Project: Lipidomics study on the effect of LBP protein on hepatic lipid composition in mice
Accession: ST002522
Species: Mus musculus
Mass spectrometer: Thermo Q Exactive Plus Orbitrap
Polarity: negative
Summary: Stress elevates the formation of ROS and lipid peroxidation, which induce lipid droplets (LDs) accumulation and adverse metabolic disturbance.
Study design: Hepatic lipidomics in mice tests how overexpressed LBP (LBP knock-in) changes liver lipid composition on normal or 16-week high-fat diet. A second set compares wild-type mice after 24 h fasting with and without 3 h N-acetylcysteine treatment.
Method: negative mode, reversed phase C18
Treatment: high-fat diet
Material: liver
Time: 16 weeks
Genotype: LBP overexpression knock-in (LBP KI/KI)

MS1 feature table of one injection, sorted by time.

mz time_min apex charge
1092.2987 15.27 4.6e4 -
511.8496 15.29 5.3e4 -
1396.9270 15.29 4.8e4 -
1443.9229 15.31 1.1e5 1
1494.9385 15.31 5.7e4 -
1512.9146 15.31 5.0e4 -
740.3028 15.31 3.5e4 -
350.1231 15.36 7.6e4 -
315.8311 15.36 4.7e4 -
356.7002 15.38 3.0e5 -
446.6372 15.38 2.8e5 -
264.7648 15.38 2.7e5 -
448.6362 15.38 1.7e5 -
254.7730 15.38 1.3e5 -
1673.8975 15.38 9.4e4 1
298.8526 15.38 8.2e4 -
887.5255 15.38 7.4e4 1
1547.8787 15.38 7.3e4 -
469.0178 15.38 6.4e4 -
1531.9059 15.38 6.0e4 1
1554.9081 15.38 5.5e4 -
494.6145 15.38 4.9e4 -
1599.8874 15.38 4.6e4 -
746.4833 15.38 4.5e4 -
214.9890 15.38 4.5e4 -
271.1534 15.38 4.2e4 -
492.3590 15.38 3.8e4 -
252.7759 15.40 2.1e5 -
1605.9131 15.40 1.7e5 1
586.6854 15.40 1.1e5 -
1527.8966 15.40 9.7e4 1
266.7625 15.40 8.5e4 -
1595.8822 15.40 6.9e4 -
325.8600 15.40 6.1e4 -
358.6984 15.40 5.8e4 -
1615.8670 15.40 5.3e4 -
229.9354 15.40 4.6e4 -
223.0265 15.42 2.5e5 -
239.0581 15.42 1.3e5 -
405.2651 15.42 4.6e4 -
